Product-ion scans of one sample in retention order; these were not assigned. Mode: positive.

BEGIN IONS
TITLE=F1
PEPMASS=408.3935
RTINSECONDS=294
71.0872 3
113.1334 3
121.0266 2
149.0231 100
167.0335 14
261.1478 2
279.1581 9
391.2841 52
391.3633 3
408.3930 19
END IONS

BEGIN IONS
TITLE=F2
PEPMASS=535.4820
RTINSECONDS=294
123.1169 6
256.2637 10
363.1819 2
394.4037 64
535.4798 100
END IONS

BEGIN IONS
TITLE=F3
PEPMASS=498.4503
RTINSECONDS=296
85.0305 4
85.0409 1
88.1135 2
372.9751 16
385.0042 2
399.2521 1
413.2623 1
439.3780 3
440.3543 10
440.3728 3
498.4526 100
END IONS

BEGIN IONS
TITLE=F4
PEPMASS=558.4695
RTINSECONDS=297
88.1127 18
292.1975 4
540.2946 5
558.4615 100
END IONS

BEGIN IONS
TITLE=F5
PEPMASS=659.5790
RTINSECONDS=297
59.0621 2
88.1125 4
102.1283 16
413.2839 17
659.5822 100
END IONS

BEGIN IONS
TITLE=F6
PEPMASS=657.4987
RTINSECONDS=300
59.0638 7
149.0732 2
310.0454 1
375.3110 1
392.3519 1
429.1721 1
469.3806 25
488.1155 1
558.4675 1
581.4324 12
592.3784 1
597.2629 1
598.3892 2
599.4308 5
599.4597 6
657.4949 100
END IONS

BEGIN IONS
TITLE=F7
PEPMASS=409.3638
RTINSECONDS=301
57.0752 4
149.0232 96
150.0267 59
167.0316 10
168.0371 8
261.1443 2
262.1576 3
279.1501 2
280.1490 4
280.1665 8
391.3587 14
392.2880 94
392.3229 2
392.3659 8
409.3633 100
END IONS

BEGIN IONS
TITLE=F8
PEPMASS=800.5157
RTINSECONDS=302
149.0222 6
184.0705 6
280.2618 3
285.2437 47
313.2719 48
391.2671 4
391.2862 5
392.2813 11
392.2982 5
397.2942 10
398.2895 8
523.4697 97
541.4805 45
541.5385 2
558.5130 5
584.5729 3
703.5440 7
703.6005 3
720.5546 100
740.4831 6
770.9531 3
782.6165 3
782.6630 5
783.5571 7
END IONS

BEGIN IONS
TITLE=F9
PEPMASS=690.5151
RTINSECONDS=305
184.0708 7
184.0855 3
313.2753 2
528.4995 4
547.4692 100
575.4897 13
630.4413 9
630.4561 2
673.4483 3
673.4886 6
690.5127 50
END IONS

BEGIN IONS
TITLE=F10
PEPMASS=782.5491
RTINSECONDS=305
146.9869 2
184.0738 2
184.0921 1
207.9980 6
284.2977 1
441.2366 1
504.4816 1
514.4669 2
522.5233 6
540.5314 11
575.5092 5
577.5128 4
597.4608 1
597.5075 1
598.4714 1
599.5034 6
638.4431 1
638.4690 1
641.5121 2
695.4489 1
697.5196 9
702.5864 10
723.4960 10
764.5025 1
780.0838 2
782.5580 100
END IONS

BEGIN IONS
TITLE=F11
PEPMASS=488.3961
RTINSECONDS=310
57.0717 6
119.0829 2
165.0896 5
327.2504 100
359.1937 12
391.3121 12
471.3174 40
471.3427 36
488.3933 5
END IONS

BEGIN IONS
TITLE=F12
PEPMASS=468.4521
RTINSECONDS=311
59.0630 33
88.1209 3
89.0625 10
133.0799 2
177.1118 2
283.1755 59
288.9610 3
427.3543 8
451.3523 6
451.3748 4
468.4526 100
END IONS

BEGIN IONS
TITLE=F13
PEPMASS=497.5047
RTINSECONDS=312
59.0680 9
88.1130 100
147.1208 14
184.0727 19
379.2880 77
414.2347 35
441.2082 48
END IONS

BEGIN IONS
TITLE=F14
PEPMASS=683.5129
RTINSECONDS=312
59.0628 7
146.9811 6
293.0843 4
413.2629 6
495.3851 5
495.4055 8
607.4326 18
625.4771 8
666.4105 6
683.5108 100
END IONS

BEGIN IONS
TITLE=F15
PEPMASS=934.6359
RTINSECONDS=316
415.1714 5
471.2232 3
471.2420 2
527.2946 11
543.4916 1
563.2442 2
571.3594 1
581.2256 2
583.3539 4
619.2952 4
630.4473 6
631.4497 1
637.3026 6
639.4219 2
675.3545 6
693.3453 4
693.3697 12
731.4146 10
749.4205 15
787.4624 2
805.4565 2
805.4894 5
861.5513 3
874.4586 1
874.4774 2
876.5580 2
899.5846 3
934.6340 100
END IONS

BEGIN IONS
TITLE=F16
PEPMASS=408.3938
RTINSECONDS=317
57.0725 3
71.0881 3
113.1329 2
121.0281 2
149.0232 100
167.0338 15
261.1444 2
279.1572 7
320.2978 4
391.2840 52
408.3955 27
END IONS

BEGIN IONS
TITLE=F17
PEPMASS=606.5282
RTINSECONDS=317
184.0779 100
413.2534 28
END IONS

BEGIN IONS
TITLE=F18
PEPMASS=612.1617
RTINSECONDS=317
184.0731 7
207.0307 13
207.0480 4
223.0670 18
266.9972 13
281.0494 79
297.0806 54
355.0714 100
357.0621 5
373.0663 5
593.4570 36
595.1364 20
612.1669 74
END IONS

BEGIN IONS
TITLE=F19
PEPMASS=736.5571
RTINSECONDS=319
184.0728 19
595.4670 8
678.5051 100
END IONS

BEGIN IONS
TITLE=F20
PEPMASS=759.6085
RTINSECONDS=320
184.0727 29
701.5574 100
END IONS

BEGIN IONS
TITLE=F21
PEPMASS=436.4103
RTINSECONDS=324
62.0629 4
113.1350 7
149.0234 100
167.0347 23
261.1396 4
279.1493 7
279.1710 4
391.2890 94
418.4068 12
436.4162 67
END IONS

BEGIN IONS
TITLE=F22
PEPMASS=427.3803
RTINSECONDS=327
59.0713 13
81.0747 12
88.1098 8
100.1125 4
121.0990 14
139.1074 25
139.1144 15
185.1148 57
315.2458 15
427.3840 100
END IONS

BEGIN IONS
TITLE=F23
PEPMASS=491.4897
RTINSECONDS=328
55.0585 1
59.0671 2
83.0881 5
100.1125 58
101.1154 22
123.1175 2
149.0186 2
165.0909 6
166.0898 3
180.1117 1
335.3248 2
352.3624 3
392.2797 4
418.4032 9
430.3697 2
431.3143 2
474.4634 4
491.4930 100
END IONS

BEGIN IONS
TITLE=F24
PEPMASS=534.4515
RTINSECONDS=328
88.0744 2
88.1130 76
124.1195 2
143.1540 3
340.9887 2
395.3678 2
397.0365 10
439.1333 6
460.4049 7
461.4178 10
534.4561 100
END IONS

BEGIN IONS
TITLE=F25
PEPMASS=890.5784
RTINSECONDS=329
327.2886 4
611.5369 9
612.5403 16
613.5262 100
873.5673 29
890.5826 21
END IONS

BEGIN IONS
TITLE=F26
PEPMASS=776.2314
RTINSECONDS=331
184.0757 31
223.0672 6
267.0009 7
281.0482 31
297.0983 4
340.2880 11
341.0175 29
355.0680 42
371.1015 35
429.0824 29
445.1201 25
503.0880 3
503.1096 19
556.5173 4
589.5200 14
590.5244 30
591.5174 83
593.4531 32
661.6373 6
689.5432 9
689.5722 3
717.4230 5
717.4482 28
726.5038 5
741.1854 23
744.5460 3
758.5566 7
776.2264 100
END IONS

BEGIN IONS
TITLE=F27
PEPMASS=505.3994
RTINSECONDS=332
59.0619 13
59.0700 15
123.1194 45
279.1464 13
505.3938 100
END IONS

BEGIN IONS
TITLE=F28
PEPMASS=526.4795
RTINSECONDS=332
88.1133 52
100.1125 100
385.2776 55
END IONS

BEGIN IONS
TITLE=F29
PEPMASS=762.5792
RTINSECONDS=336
184.0724 3
577.5155 100
621.4852 22
704.5172 9
END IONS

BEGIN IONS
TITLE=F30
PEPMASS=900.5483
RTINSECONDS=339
531.2188 2
601.4890 2
601.5131 3
603.5236 1
603.5404 3
623.5379 2
623.5502 1
717.4764 14
717.5162 1
812.6130 1
813.6111 1
841.4418 2
841.4768 9
841.5212 1
883.5576 2
883.7676 1
900.5408 100
END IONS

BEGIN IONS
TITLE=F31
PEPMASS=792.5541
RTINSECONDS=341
184.0728 11
339.2892 3
447.2812 1
603.5322 7
604.5421 3
605.5368 10
606.5432 8
607.5466 18
649.5165 50
651.5352 1
734.5616 3
739.5197 2
774.5329 1
775.5287 8
790.0286 1
792.5527 100
END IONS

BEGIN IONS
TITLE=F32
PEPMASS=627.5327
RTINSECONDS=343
149.0748 2
203.1802 1
267.2667 1
269.2260 1
341.3044 17
349.3464 1
378.3725 1
395.3136 1
403.3542 1
420.3824 5
497.4106 30
609.4624 15
625.5324 1
627.5298 100
END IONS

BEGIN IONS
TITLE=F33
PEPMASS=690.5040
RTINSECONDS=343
184.0740 15
473.3883 2
549.4742 11
575.4991 100
673.4655 6
690.4977 22
END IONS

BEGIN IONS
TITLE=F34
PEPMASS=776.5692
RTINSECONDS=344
125.0035 1
184.0730 13
185.0766 1
282.2817 1
313.2675 1
314.2726 1
339.2901 1
354.2786 18
462.3310 1
496.3367 1
560.5181 1
577.5146 28
579.5065 1
591.5255 1
591.5419 2
597.5229 1
603.5208 1
603.5392 1
635.5069 2
661.6013 1
684.5611 1
689.4866 1
718.5381 2
740.5226 1
758.5393 1
759.5485 1
774.1183 1
776.5639 100
END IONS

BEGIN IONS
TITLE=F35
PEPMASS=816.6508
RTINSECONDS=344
184.0730 17
185.0766 1
250.2543 1
262.2535 4
280.2601 2
313.2682 1
356.3413 1
488.3174 1
588.5671 5
600.5734 9
603.5261 5
618.5793 10
620.5966 2
627.5264 12
629.5293 1
630.5380 1
630.5729 1
631.5491 2
636.5854 15
654.6005 5
757.5380 1
758.5272 2
758.5604 2
780.6232 1
798.6359 37
799.5535 2
814.0773 2
816.6495 100
END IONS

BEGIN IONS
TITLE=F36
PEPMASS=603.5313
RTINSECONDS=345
95.0868 1
151.0719 1
265.2538 2
394.3685 2
395.3736 1
396.3737 2
471.3972 2
472.4021 3
473.3988 18
585.4496 11
601.6071 1
603.5333 100
END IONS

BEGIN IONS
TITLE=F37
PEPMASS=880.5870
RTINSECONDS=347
184.0735 10
603.5323 100
863.5572 13
880.5818 80
END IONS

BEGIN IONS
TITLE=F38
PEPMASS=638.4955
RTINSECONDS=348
131.0791 3
135.1238 3
255.1735 2
263.2013 2
273.1881 3
291.1985 4
365.2316 100
621.4695 85
621.5274 3
638.5027 85
END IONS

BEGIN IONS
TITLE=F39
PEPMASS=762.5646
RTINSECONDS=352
184.0732 17
185.0775 3
339.2883 3
577.5165 39
603.5345 4
621.4833 28
621.5412 15
703.5709 4
704.5760 56
762.5659 100
END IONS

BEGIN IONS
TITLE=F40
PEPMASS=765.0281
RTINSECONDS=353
184.0740 15
337.2750 4
603.5331 20
604.5388 5
623.5007 48
624.5059 100
706.5366 22
707.5410 15
765.0280 27
END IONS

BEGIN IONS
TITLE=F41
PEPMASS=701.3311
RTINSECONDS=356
184.0726 18
264.2680 16
265.2728 11
282.2784 2
502.5003 3
503.4980 8
520.5106 8
521.5132 26
539.5132 5
603.5404 4
682.5626 7
683.5619 100
END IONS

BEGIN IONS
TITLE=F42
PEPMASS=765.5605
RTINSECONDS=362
184.0721 3
337.2720 3
338.2770 3
623.4995 9
624.5033 100
707.5367 14
END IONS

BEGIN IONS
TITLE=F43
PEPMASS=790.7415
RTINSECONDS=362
184.0728 41
369.3509 78
404.3869 29
591.5311 2
603.5330 12
604.5342 15
605.5400 100
649.5176 61
707.5417 7
732.5489 45
END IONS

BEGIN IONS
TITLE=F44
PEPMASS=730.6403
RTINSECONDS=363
125.0008 4
184.0738 100
185.0769 24
589.5175 3
712.5824 7
728.2595 3
END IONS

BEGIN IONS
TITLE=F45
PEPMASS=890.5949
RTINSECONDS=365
613.5534 100
705.5776 78
792.6639 3
832.5864 3
873.5812 36
890.5891 70
END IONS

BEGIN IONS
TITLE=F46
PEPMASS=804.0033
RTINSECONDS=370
120.0245 4
184.0726 57
413.2634 41
414.2682 15
538.2767 5
587.5235 12
603.5394 12
604.5291 8
605.5512 5
617.5501 13
618.5530 100
619.5457 26
619.5709 14
621.4746 19
621.4927 13
623.6020 7
623.6241 8
641.6194 13
662.5164 9
689.6411 5
732.5540 5
734.5513 5
745.4727 70
782.5536 9
783.5688 43
784.5718 12
786.4987 4
787.6113 5
END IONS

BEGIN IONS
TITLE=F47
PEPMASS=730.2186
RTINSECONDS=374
125.0009 3
184.0727 100
185.0765 11
250.2489 2
308.2931 40
310.3132 4
532.5080 4
550.5183 7
588.5104 3
589.5063 3
711.5786 3
712.5710 24
728.2504 4
END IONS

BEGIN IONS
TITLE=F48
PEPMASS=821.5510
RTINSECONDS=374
120.0209 52
121.1005 3
184.0716 26
185.0747 5
265.2543 3
305.2799 4
339.2943 3
385.2759 6
386.2766 2
419.2460 4
419.2698 4
538.2634 73
540.2737 9
587.5376 100
604.5437 7
678.5627 2
685.5178 17
733.5486 18
733.5683 15
734.5538 70
734.6069 5
739.5723 3
803.6255 2
804.5312 86
END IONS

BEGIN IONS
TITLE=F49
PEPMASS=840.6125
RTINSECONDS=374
655.5635 100
699.5325 27
782.5659 16
END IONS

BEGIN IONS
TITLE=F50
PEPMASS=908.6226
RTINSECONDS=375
184.0701 3
311.2560 27
313.2729 45
339.2917 3
549.4899 62
567.4968 33
631.5635 100
648.6265 3
666.6291 3
729.5389 6
791.6313 2
791.6550 3
793.6624 7
807.5839 11
810.6844 3
811.6635 2
828.6976 4
850.6239 6
873.6198 2
891.5914 17
891.6204 10
908.6250 67
END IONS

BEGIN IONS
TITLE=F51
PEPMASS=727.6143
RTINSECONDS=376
262.2524 22
263.2560 17
280.2637 2
528.5104 2
529.5136 12
531.5320 2
546.5233 7
547.5266 39
565.5368 5
709.5775 100
END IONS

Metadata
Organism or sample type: Mus musculus
Enos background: +/+
Health: control
Genotype: db/m
Material: sciatic nerve
Title: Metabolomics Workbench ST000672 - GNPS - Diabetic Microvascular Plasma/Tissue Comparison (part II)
